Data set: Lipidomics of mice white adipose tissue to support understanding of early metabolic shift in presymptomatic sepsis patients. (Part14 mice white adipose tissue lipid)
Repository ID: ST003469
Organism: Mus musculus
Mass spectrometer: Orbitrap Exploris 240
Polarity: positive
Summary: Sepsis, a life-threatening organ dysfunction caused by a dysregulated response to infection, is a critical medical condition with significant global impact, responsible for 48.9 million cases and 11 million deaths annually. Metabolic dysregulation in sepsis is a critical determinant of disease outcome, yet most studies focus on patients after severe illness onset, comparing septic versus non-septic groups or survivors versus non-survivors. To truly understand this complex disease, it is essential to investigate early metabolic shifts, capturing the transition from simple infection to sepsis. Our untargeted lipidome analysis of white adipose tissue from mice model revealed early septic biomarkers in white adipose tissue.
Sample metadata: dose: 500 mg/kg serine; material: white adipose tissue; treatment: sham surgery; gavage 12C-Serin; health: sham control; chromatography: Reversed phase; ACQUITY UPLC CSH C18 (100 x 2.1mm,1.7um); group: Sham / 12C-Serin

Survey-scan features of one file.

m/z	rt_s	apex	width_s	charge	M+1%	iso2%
906.314	487	4.0e5	6	-	-	-
304.300	487	2.8e5	31	-	-	-
359.028	487	1.7e6	6	1	34	-
817.213	487	1.2e6	8	1	49	-
816.214	487	1.1e6	8	-	-	-
268.978	487	1.1e6	6	-	-	-
925.115	487	9.1e5	8	1	70	-
653.125	487	7.2e5	7	-	-	-
879.283	487	7.1e5	6	-	-	-
950.284	487	4.1e5	8	-	-	-
231.564	487	3.9e5	5	-	-	-
282.905	487	3.0e5	150	-	-	-
744.175	488	1.6e6	7	1	57	32
939.287	488	1.3e6	6	1	68	-
833.224	488	6.8e5	9	-	-	-
933.265	488	6.1e5	3	-	-	-
225.043	488	5.6e5	8	-	-	-
231.071	488	5.4e5	8	-	-	-
1025.340	488	4.8e5	9	1	100	-
231.570	488	4.5e5	8	-	-	-
231.314	488	3.7e5	3	-	-	-
853.250	489	1.7e6	6	1	59	-
965.297	489	1.1e6	8	-	-	-
878.282	489	7.5e5	6	-	-	-
654.125	489	5.6e5	9	-	-	-
231.321	489	4.8e5	9	-	-	-
907.314	489	4.6e5	4	-	-	-
223.064	489	4.4e5	10	-	-	-
297.083	489	3.8e5	7	-	-	-
446.120	489	2.8e5	6	-	-	-
893.230	489	6.7e5	6	-	-	-
835.223	489	5.4e5	6	-	-	-
834.224	490	4.2e5	7	-	-	-
476.306	490	3.7e5	5	-	-	-
438.379	491	3.1e5	5	-	-	-
804.489	491	2.9e5	10	-	-	-
821.192	493	3.3e5	7	-	-	-
704.212	493	2.5e5	5	-	-	-
762.200	493	2.1e5	3	-	-	-
892.542	493	1.5e5	9	-	-	-
758.221	493	2.4e5	6	-	-	-
580.494	494	3.1e5	6	1	60	-
585.449	494	2.3e5	5	-	-	-
514.395	494	1.5e5	17	-	-	-
913.291	494	4.1e5	7	-	-	-
885.260	494	3.4e5	8	1	46	-
866.246	494	2.4e5	7	-	-	-
791.570	494	2.4e5	6	-	-	-
857.185	495	1.8e6	8	1	84	70
873.160	495	1.5e6	8	1	77	76
775.595	495	1.2e6	8	1	41	12
745.153	495	3.7e5	5	1	63	57
878.156	495	2.0e5	5	-	-	-
760.577	495	1.9e5	8	-	-	-
817.193	496	1.2e6	8	1	83	67
905.553	496	1.9e5	5	-	-	-
912.292	496	9.2e5	9	-	-	-
837.565	496	3.2e5	9	-	-	-
867.246	496	1.9e5	7	1	74	-
810.601	497	5.5e5	10	1	50	20
543.340	497	1.7e5	3	-	-	-
584.473	497	1.3e5	10	-	-	-
388.254	498	2.4e5	37	-	-	-
649.476	498	1.6e5	9	-	-	-
222.112	498	2.2e5	140	-	-	-
1221.201	498	2.2e5	8	1	86	81
720.548	498	1.8e5	8	1	42	-
746.569	498	1.6e5	13	-	-	-
1164.137	499	3.2e5	9	1	112	103
738.505	500	3.0e5	9	1	54	-
776.232	500	1.6e6	11	1	74	61
1105.171	500	2.4e5	9	1	90	-
1220.200	500	2.1e5	7	-	-	-
741.195	501	5.3e5	9	1	69	60
819.280	501	2.1e5	13	1	78	54
804.265	502	4.6e5	7	1	67	60
766.575	502	3.6e5	9	1	45	-
1104.171	502	2.2e5	9	-	-	-
967.282	503	1.6e5	6	-	-	-
968.267	503	1.5e5	7	1	56	-
748.528	504	1.7e6	9	1	51	13
910.218	504	7.1e5	9	1	84	75
966.283	505	1.3e5	6	-	-	-
700.235	506	1.5e6	8	1	67	45
638.270	511	7.9e5	8	1	54	36
656.525	511	3.5e5	9	1	43	-
611.465	512	1.0e6	8	1	43	11
648.557	512	2.8e5	8	1	42	-
634.541	512	7.6e5	6	1	39	9
627.439	512	7.4e5	8	1	39	14
589.483	512	1.6e5	8	1	37	-
661.480	513	1.5e5	7	1	45	-
703.213	513	1.4e5	9	-	-	-
764.520	514	2.8e5	11	-	-	-
772.585	515	2.0e5	11	1	43	-
702.212	516	2.1e5	9	-	-	-
796.585	517	1.9e5	10	1	49	-
596.169	518	5.0e5	8	1	57	41
774.542	518	1.6e5	12	1	54	-
982.185	525	3.3e5	8	1	95	84
